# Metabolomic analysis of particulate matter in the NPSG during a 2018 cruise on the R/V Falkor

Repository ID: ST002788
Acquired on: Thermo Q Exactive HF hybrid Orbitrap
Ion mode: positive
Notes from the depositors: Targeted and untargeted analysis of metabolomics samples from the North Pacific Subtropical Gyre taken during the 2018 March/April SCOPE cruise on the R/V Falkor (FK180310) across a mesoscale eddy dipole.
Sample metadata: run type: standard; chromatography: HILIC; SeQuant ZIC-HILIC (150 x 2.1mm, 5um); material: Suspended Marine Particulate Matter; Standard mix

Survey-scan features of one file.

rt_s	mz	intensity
1100	108.081	3.5e4
1101	85.077	1.3e5
1101	103.087	1.0e5
1101	112.087	4.7e4
1101	149.096	4.3e4
1102	187.144	3.4e4
1103	218.139	3.4e4
1103	330.965	3.4e4
1105	241.155	4.1e4
1105	277.199	3.6e4
1106	127.076	8.1e4
1106	310.988	4.8e4
1106	227.024	3.9e4
1107	150.091	3.9e4
1107	712.879	3.7e4
1107	249.185	3.3e4
1110	128.071	3.9e4
1111	647.884	5.1e4
1112	112.087	5.0e4
1112	348.202	3.8e4
1112	290.269	3.5e4
1112	264.144	3.4e4
1113	74.531	4.3e4
1113	202.040	4.2e4
1113	280.002	3.7e4
1116	456.959	4.0e4
1116	162.010	3.4e4
1116	269.035	3.4e4
1117	91.030	3.6e4
1119	227.303	3.6e4
1120	136.105	4.2e4
1121	239.128	4.2e4
1122	98.072	1.2e5
1122	222.057	4.5e4
1122	322.186	3.9e4
1123	212.986	4.0e4
1124	115.095	3.5e4
1126	289.000	3.8e4
1127	183.036	6.8e4
1127	455.962	4.0e4
1128	167.154	3.5e4
1128	156.102	3.4e4
1129	209.117	3.4e4
1130	218.139	3.9e4
1131	320.207	5.3e4
1131	227.301	3.6e4
1132	128.082	3.7e4
1135	312.016	3.8e4
1135	225.038	3.5e4
1136	183.035	5.7e4
1138	127.076	8.0e4
1138	115.059	3.3e4
1139	98.072	1.1e5
1139	197.154	3.7e4
1140	104.908	7.1e4
1142	253.144	3.8e4
1142	255.123	3.5e4
1143	227.300	3.7e4
1144	183.032	6.0e4
1148	327.001	3.8e4
1149	202.005	3.5e4
1149	331.962	3.4e4
1149	135.081	3.4e4
1150	274.165	3.7e4
1150	150.091	3.3e4
1151	108.056	4.3e4
1153	102.029	5.0e4
1153	112.087	3.7e4
1153	71.030	5.7e4
1153	165.114	3.5e4
1154	132.966	1.8e5
1154	103.956	1.5e5
1154	178.023	5.7e4
1154	201.021	5.6e4
1154	118.986	5.4e4
1154	177.026	4.9e4
1154	136.000	4.6e4
1155	213.149	3.9e4
1155	115.956	3.8e4
1155	308.171	3.8e4
1155	123.092	3.4e4
1156	127.076	7.5e4
1156	95.050	6.8e4
1156	142.035	4.3e4
1156	127.017	3.5e4
1156	209.117	3.4e4
1157	190.956	1.5e5
1157	144.031	4.9e4
1157	81.071	4.6e4
1157	151.098	4.2e4
1157	169.122	3.5e4
1158	163.133	4.0e4
1159	136.996	6.6e4
1159	112.087	5.4e4
1159	192.954	4.8e4
1160	285.975	4.3e4
1160	378.212	3.6e4
1160	134.963	3.5e4
1162	250.129	3.9e4
1163	83.018	1.1e5
1164	269.035	4.1e4
1164	255.123	3.5e4
1166	91.543	1.1e5
1166	217.006	7.1e4
1166	117.989	4.9e4
1167	95.050	7.4e4
1170	542.941	4.8e4
1170	241.004	4.6e4
1171	173.993	1.7e5
1171	115.059	3.7e4
1171	173.081	3.4e4
1171	227.302	3.4e4
1172	112.087	4.8e4
1172	322.186	3.6e4
1172	229.016	3.6e4
1172	162.010	3.4e4
1173	191.957	4.7e4
1173	202.005	4.2e4
1175	98.072	1.1e5
1176	179.054	3.7e4
1177	98.991	4.4e4
1177	102.128	3.7e4
1178	199.181	4.2e4
1178	172.133	3.7e4
1179	161.013	5.8e4
1180	279.159	3.5e4
1182	378.212	3.5e4
1182	306.191	3.4e4
1183	227.302	3.4e4
1183	98.072	9.6e4
1183	123.092	3.4e4
1185	241.155	4.1e4
1186	142.048	6.1e4
1186	74.033	3.6e4
1190	183.032	6.0e4
1190	322.186	4.2e4
1191	140.082	5.8e4
1191	180.102	3.4e4
1192	96.056	3.6e4
1193	225.038	4.4e4
1193	149.082	3.8e4
1194	112.062	4.1e4
1194	211.097	3.9e4
1194	153.055	3.5e4
1195	167.062	3.6e4
1196	229.144	4.4e4
1196	226.034	4.3e4
1196	151.087	3.6e4
1196	227.303	3.6e4
1199	128.082	4.3e4
1199	71.030	3.8e4
1201	140.997	1.1e5
1201	163.133	3.7e4
1201	111.067	3.5e4
1202	112.087	5.3e4
1202	503.912	3.5e4
1203	127.076	6.2e4
1203	244.191	3.4e4
1204	98.991	8.8e4
1204	145.028	5.5e4
1205	216.969	4.1e4
1206	165.030	4.1e4
1206	187.144	3.7e4
1206	232.155	3.6e4
1207	149.096	3.6e4
1207	136.112	3.4e4
1210	192.954	3.7e4
1210	178.083	3.5e4
1211	136.087	4.1e4
1211	169.122	4.1e4
1212	127.075	5.5e4
1213	195.974	1.5e5
1213	178.963	1.1e5
1213	162.929	6.1e4
1213	117.989	4.5e4
1213	218.955	4.3e4
1213	187.097	3.8e4
1213	228.232	3.7e4
1214	115.087	3.6e4
1215	80.980	1.5e5
1215	127.076	6.0e4
1216	71.030	4.1e4
1217	222.953	8.9e4
1217	239.964	5.1e4
1217	136.971	3.4e4
1218	137.984	1.7e5
1218	238.988	1.6e5
1218	236.953	1.5e5
1218	267.977	1.2e5
1218	122.970	8.7e4
1218	289.958	4.1e4
1218	245.969	3.8e4
1218	227.299	3.4e4
1219	239.985	1.8e5
1219	219.989	1.6e5
1219	181.994	6.1e4
1219	224.988	5.6e4
1219	112.087	4.8e4
1219	304.923	3.8e4
1219	136.950	3.6e4
1220	244.935	1.0e5
1220	272.970	9.0e4
1220	222.024	6.0e4
1220	328.904	3.7e4
1221	223.021	6.7e4
1221	311.966	4.0e4
1221	304.960	3.9e4
1222	64.017	1.4e5
1222	237.954	5.7e4
1222	183.032	5.1e4
1222	179.997	1.8e5
1223	186.113	4.2e4
1223	226.937	4.0e4
1226	302.925	7.4e4
1226	140.017	5.8e4
1226	196.974	5.5e4
1226	221.987	5.1e4
1226	204.942	3.9e4
1227	186.944	1.8e5
1227	220.920	7.2e4
1227	212.938	7.0e4
1227	220.990	5.2e4
1227	180.998	4.3e4
1227	243.123	3.6e4
1227	312.016	3.5e4
1228	284.927	4.0e4
1228	261.946	3.7e4
1230	183.036	5.2e4
1231	277.199	3.5e4
1232	303.959	6.4e4
1232	523.896	4.2e4
1232	320.207	3.4e4
1233	154.948	1.1e5
1233	71.030	4.3e4
1233	122.970	6.3e4
1233	307.956	4.9e4
1233	260.150	3.4e4
1234	74.033	4.5e4
1234	123.092	3.4e4
1235	121.973	6.1e4
1236	225.984	6.3e4
1236	154.086	3.7e4
1237	140.082	6.2e4
1237	161.096	4.0e4
1237	135.081	3.6e4
1238	127.076	6.6e4
1238	112.087	4.5e4
1239	165.012	6.0e4
1239	112.062	4.6e4
1241	238.951	6.9e4
1242	98.991	8.9e4
1242	240.986	5.2e4
1242	163.075	3.9e4
1245	127.075	6.1e4
1245	140.082	6.1e4
1245	502.915	3.5e4
1246	136.105	3.6e4
1246	454.961	3.5e4
1248	98.991	8.4e4
1248	127.075	6.8e4
1248	142.035	3.7e4
1248	312.016	3.7e4
1249	185.081	3.9e4
1249	503.912	3.5e4
1249	370.991	3.5e4
1250	90.056	3.6e4
1250	227.302	3.4e4
1252	98.991	8.3e4
1252	183.032	5.2e4
1253	127.075	6.1e4
1253	202.040	3.3e4
1254	122.547	8.5e4
1254	119.069	4.1e4
1255	112.087	4.5e4
1256	172.958	3.4e4
1257	380.228	3.4e4
1258	101.028	1.1e5
1258	136.996	5.5e4
1258	163.133	3.4e4
1259	153.055	3.4e4
1260	98.995	8.8e4
1260	438.998	3.8e4
1262	268.978	3.6e4
1262	117.989	3.4e4
1263	183.036	5.0e4
1263	129.091	3.5e4
1263	214.971	8.0e4
1263	127.075	5.7e4
1264	71.030	5.7e4
1264	136.000	4.8e4
1264	116.953	3.5e4
1265	134.963	4.6e4
1265	112.087	4.6e4
1266	163.075	4.4e4
1266	225.038	3.4e4
1267	115.012	3.9e4
1267	353.981	3.8e4
1267	85.051	3.5e4
1268	127.075	6.3e4
1269	74.033	4.7e4
1270	313.143	3.8e4
1272	98.991	8.7e4
1272	127.075	5.7e4
1272	202.005	3.4e4
1273	176.026	1.7e5
1273	60.056	6.3e4
1273	200.005	4.6e4
1273	136.105	3.6e4
1274	312.016	3.4e4
1275	127.075	5.1e4
1275	102.536	4.0e4
1277	239.128	3.4e4
1278	183.032	5.3e4
1278	178.083	3.6e4
1279	182.078	1.1e5
1279	183.995	3.6e4
1280	289.000	3.5e4
1281	98.991	8.5e4
1281	142.048	6.6e4
1281	123.010	4.9e4
1281	143.003	4.3e4
1281	279.159	3.8e4
1281	112.087	3.7e4
1281	227.299	3.7e4
1281	249.185	3.6e4
1282	120.033	1.1e5
1283	127.076	6.0e4
1283	253.965	7.8e4
1283	115.557	4.8e4
1283	184.057	4.7e4
1283	179.054	3.8e4
1284	101.985	9.3e4
1284	232.155	3.8e4
1285	439.995	3.6e4
1286	182.024	1.4e5
1286	171.959	6.2e4
1286	227.024	3.7e4
1286	75.100	3.5e4
1287	152.128	5.6e4
1288	354.978	4.1e4
1288	183.036	4.0e4
1288	197.154	3.5e4
1289	130.933	7.1e4
1289	202.040	3.7e4
1290	415.982	3.9e4
1292	190.109	1.7e5
1292	90.526	1.7e5
1292	204.124	1.1e5
